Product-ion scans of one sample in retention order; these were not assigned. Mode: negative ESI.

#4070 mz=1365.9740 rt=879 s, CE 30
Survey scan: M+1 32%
60.894 608
66.957 575
99.108 546
251.997 631
375.295 648
454.406 797
472.717 756
533.699 726
609.339 742
691.474 761
781.163 1000
1056.343 809

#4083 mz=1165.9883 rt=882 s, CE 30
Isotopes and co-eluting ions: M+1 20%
73.827 655
111.663 788
259.656 776
295.237 884
1143.460 1000

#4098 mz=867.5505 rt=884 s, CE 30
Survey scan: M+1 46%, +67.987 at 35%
61.988 1000
122.047 32
313.706 36
337.693 34
393.834 40
638.047 39
706.187 41

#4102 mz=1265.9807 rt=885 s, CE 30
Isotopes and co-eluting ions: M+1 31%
73.194 182
73.409 205
83.632 176
84.956 178
91.808 1000
129.722 235
891.895 267
900.186 252

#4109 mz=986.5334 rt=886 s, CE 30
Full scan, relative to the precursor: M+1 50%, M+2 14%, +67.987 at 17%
56.052 39
92.976 54
112.985 1000
144.963 60
156.916 50
306.026 52
826.731 67

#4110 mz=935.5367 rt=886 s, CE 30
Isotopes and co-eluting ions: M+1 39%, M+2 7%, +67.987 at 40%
61.988 1000
88.012 73
120.147 74
128.959 94
129.976 554
208.994 75
220.262 73

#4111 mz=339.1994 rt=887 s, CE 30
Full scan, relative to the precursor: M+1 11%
63.068 18
127.976 21
132.150 23
183.012 40
204.066 23
232.979 26
339.199 1000

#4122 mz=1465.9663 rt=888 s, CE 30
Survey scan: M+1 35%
51.365 188
68.861 175
71.685 202
73.371 226
87.806 200
91.808 1000
142.359 255
182.136 259
189.484 243
499.959 273

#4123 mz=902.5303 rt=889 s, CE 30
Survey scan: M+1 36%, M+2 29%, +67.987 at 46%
78.959 354
96.960 314
96.970 1000
241.012 78
255.233 76
279.233 89
313.940 69
406.192 64
523.410 71
834.518 274

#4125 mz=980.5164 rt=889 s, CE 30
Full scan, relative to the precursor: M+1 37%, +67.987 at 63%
84.990 49
146.961 547
174.956 1000
282.800 62

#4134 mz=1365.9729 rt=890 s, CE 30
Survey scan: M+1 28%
61.065 608
152.920 836
205.119 834
697.715 857
959.410 1000

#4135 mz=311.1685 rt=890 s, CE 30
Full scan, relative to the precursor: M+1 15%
183.013 37
311.169 1000

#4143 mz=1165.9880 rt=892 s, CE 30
60.044 920
148.887 788
173.217 871
610.655 935
662.652 1000

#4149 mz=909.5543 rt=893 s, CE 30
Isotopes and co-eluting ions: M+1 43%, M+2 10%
78.959 247
102.957 1000
152.996 836
167.844 199
172.183 226
241.012 774
301.955 211
303.233 346
307.265 786
313.081 193
341.385 204
421.879 191
909.543 475

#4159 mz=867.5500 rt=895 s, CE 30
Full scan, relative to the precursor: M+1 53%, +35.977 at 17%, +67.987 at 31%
61.988 1000

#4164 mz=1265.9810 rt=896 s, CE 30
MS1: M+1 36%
51.950 801
52.912 651
63.921 623
315.791 904
375.797 915
706.996 1000
1194.262 979

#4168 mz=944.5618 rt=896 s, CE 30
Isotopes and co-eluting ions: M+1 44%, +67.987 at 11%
59.060 230
103.926 199
112.985 1000
222.133 223
270.823 269
281.248 358
387.252 273
391.187 223
441.796 261
525.060 350
818.229 321
907.864 317

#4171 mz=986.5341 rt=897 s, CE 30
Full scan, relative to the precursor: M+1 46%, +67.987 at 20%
112.986 1000
118.153 33
127.963 39
180.973 45
434.220 53
540.950 38
586.149 37
653.770 36

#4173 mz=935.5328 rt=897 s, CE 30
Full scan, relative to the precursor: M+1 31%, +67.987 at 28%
61.988 1000
65.993 51
67.069 46
128.959 65
129.976 532
183.810 69
407.444 69
521.623 75
637.144 63
736.538 77

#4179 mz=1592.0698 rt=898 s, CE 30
51.048 141
88.083 160
91.805 267
91.810 350
135.046 190
146.063 180
216.294 203
216.415 187
279.234 1000
327.232 432
328.238 270
340.834 208
413.013 233
787.499 244

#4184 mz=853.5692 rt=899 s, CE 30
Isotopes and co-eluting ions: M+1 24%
78.959 195
96.056 84
140.012 85
231.072 90
279.233 1000
280.236 736
281.240 194
293.152 94
303.233 667
304.236 989
305.240 735
327.233 169
786.516 102
793.543 507

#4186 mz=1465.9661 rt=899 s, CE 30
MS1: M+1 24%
144.145 750
152.975 741
396.858 793
802.526 762
1257.190 1000

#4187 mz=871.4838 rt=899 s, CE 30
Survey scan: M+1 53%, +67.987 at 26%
61.988 428
118.062 197
279.234 1000
283.244 228
283.278 189
327.234 335
378.280 207
613.588 209
677.779 238
741.865 194
786.510 214

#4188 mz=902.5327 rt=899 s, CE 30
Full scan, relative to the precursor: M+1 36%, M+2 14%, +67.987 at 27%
73.022 73
78.959 208
96.960 306
96.970 1000
189.793 102
233.016 86
485.525 95
573.513 96

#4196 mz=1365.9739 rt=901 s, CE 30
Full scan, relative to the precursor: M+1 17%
54.919 553
339.235 770
865.788 870
1253.070 1000

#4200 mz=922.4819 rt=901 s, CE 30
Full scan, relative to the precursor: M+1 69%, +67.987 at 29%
203.762 115
279.234 1000
280.722 109
283.243 178
292.200 116
327.232 460
388.001 126
437.693 124
455.078 115
786.502 177

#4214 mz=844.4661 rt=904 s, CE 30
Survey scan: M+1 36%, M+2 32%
136.956 246
226.044 277
279.232 1000
327.231 458
786.510 338

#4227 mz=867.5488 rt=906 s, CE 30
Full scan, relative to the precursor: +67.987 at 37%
53.080 77
61.988 1000
114.892 82
161.992 81
241.011 103
730.160 102

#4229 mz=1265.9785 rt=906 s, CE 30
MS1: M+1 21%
132.957 937
137.879 790
396.680 869
473.721 919
550.971 1000
1194.425 991

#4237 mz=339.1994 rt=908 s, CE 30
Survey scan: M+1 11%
57.927 24
74.047 26
75.102 27
138.030 27
183.012 52
339.200 1000

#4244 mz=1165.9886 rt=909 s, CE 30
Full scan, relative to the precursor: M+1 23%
52.081 604
92.913 734
195.965 748
273.055 764
339.214 902
343.974 899
502.343 878
636.099 863
775.140 1000
1082.422 961

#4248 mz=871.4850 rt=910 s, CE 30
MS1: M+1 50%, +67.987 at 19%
59.013 120
61.988 987
62.932 110
140.011 261
241.825 127
279.233 1000
280.238 156
303.233 182
327.232 621
854.032 162
871.481 259

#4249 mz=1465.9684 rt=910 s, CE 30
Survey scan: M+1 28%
88.124 941
114.907 714
206.795 805
217.777 926
282.759 755
347.163 852
750.393 1000
963.075 885

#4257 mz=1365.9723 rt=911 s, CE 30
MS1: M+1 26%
80.114 527
85.895 578
101.964 585
128.136 704
273.241 705
308.056 754
609.657 768
625.283 697
885.985 756
1034.057 826
1265.047 1000

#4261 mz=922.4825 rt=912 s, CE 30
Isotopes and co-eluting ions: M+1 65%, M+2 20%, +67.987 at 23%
85.099 238
107.854 250
112.985 300
169.126 255
195.931 319
253.884 293
279.233 1000
283.243 341
327.235 447
675.159 280
786.500 982
850.710 310
865.915 360

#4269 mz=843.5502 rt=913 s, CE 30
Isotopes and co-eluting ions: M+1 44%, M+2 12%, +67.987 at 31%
61.988 1000
279.232 62
306.370 31
583.182 30

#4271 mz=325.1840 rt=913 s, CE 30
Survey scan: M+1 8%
51.930 15
77.251 18
183.012 68
325.184 1000

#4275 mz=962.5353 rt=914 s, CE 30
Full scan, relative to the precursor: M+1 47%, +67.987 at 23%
96.969 39
100.975 41
112.986 1000
384.452 44
788.384 48

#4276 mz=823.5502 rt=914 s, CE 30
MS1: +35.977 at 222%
63.986 45
121.916 53
225.283 57
255.232 66
281.249 1000
331.264 718
823.544 125

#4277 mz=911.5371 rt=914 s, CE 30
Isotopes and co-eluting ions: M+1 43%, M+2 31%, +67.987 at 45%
61.988 1000
63.056 58
71.067 57
128.960 96
129.976 461
166.978 60
170.859 58
194.970 72
234.124 70
611.412 70
657.939 74

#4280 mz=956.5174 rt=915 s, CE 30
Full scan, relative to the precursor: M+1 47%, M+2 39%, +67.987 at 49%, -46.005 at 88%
97.944 59
146.962 837
174.956 1000
573.034 69

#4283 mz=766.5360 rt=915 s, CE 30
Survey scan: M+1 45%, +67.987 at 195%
78.959 108
126.943 43
168.043 188
185.015 49
279.232 1000
303.235 97
435.840 52
514.007 57
597.050 50
706.553 183

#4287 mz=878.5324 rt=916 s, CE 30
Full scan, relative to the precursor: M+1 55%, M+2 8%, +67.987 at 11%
50.915 42
78.959 399
96.960 355
96.970 1000
235.035 63
279.233 95
318.726 66
523.710 72
528.337 60
631.012 65

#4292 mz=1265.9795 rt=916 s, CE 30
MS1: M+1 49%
51.068 634
273.143 973
841.490 865
1125.969 1000

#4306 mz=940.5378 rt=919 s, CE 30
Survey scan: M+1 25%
86.964 132
115.921 1000
130.984 571
131.065 121
158.978 650
169.024 151
244.950 132
250.032 121
306.199 126
520.108 144
639.009 133
848.769 190

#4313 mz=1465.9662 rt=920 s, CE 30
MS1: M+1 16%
92.903 559
208.049 715
795.631 720
860.201 844
987.145 1000
1211.636 763
1281.600 835

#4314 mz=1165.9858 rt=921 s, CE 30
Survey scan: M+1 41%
62.624 865
78.194 842
198.486 753
217.953 956
238.565 893
308.772 1000
708.271 987

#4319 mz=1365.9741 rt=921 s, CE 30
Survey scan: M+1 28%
67.947 669
145.190 594
265.014 828
673.265 760
985.673 1000
1078.748 972

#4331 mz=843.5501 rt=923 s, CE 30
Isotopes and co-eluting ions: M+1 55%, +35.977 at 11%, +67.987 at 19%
61.988 1000
279.232 90

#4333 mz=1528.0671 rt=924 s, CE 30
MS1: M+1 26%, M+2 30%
50.537 65
54.624 75
57.738 67
62.667 72
84.388 67
86.560 75
111.534 69
136.461 71
162.412 70
165.538 70
236.725 79
255.234 314
279.233 1000
280.237 134

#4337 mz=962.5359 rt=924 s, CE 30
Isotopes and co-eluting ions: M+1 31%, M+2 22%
112.986 1000
180.972 50
190.098 47
206.943 46
283.184 43
403.011 44
431.279 47
495.556 44
916.124 47
959.485 46

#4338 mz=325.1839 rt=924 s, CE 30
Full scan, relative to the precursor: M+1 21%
53.973 15
57.906 19
59.035 21
69.000 25
76.043 27
109.050 19
183.012 48
270.338 23
325.185 1000

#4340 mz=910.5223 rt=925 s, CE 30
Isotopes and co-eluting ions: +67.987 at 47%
61.988 252
128.960 717
279.233 1000
279.828 155
434.044 167
680.548 215
766.531 172

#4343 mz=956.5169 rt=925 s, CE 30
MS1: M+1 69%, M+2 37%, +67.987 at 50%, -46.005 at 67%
63.070 36
118.102 39
146.961 570
174.956 1000
237.238 46
253.972 51
411.379 43
571.795 54
572.086 47
600.386 48
638.915 55
764.265 55

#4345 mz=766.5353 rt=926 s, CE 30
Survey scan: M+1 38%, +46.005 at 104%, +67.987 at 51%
89.125 35
95.092 35
182.824 36
272.158 46
279.233 1000
570.549 51
766.542 50

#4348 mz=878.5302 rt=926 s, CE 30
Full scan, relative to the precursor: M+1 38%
52.977 41
59.975 47
78.959 368
96.960 334
96.970 1000
104.025 48
306.252 86
330.786 60
462.020 63
497.803 55
737.271 67

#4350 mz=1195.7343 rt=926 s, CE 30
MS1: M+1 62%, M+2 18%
74.025 1000
87.009 989
105.949 598
166.813 652
275.893 593
293.771 687
294.983 655
306.081 940
775.015 748
913.025 775
1105.199 852
1134.629 777

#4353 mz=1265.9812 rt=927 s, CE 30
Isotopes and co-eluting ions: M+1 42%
177.890 937
486.956 863
684.113 761
861.617 787
1140.776 1000
1205.985 992

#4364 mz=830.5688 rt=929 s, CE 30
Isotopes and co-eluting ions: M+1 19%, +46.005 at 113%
78.959 215
152.995 202
222.049 50
241.012 400
241.217 443
242.220 241
255.234 349
279.233 1000
280.236 267
281.242 96
288.293 272
289.297 402
290.299 177
566.866 51
745.499 268
830.575 460

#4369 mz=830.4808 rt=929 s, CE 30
61.988 75
78.959 250
96.969 80
152.996 259
223.001 66
241.012 356
241.218 523
242.221 262
255.233 356
279.233 1000
280.238 367
281.238 206
288.293 457
289.295 455
377.210 65
378.213 79
734.779 60
745.499 162

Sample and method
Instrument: Thermo Q Exactive Orbitrap
Preparation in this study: Heart tissue (15 mg) extracted with 90% isopropanol, dried, reconstituted in acetonitrile/isopropanol/water with Splash Lipidomix standards. C18 reversed-phase UHPLC, Q Exactive Orbitrap, data-dependent MS/MS, positive and negative mode in separate runs.
Sample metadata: run type: pooled QC; method: negative mode; chromatography: Reversed phase; Imtakt Cadenza CD-C18 (150 x 2.1mm, 3um); material: Heart; genotype: CHCHD10 S55L Het
Dataset: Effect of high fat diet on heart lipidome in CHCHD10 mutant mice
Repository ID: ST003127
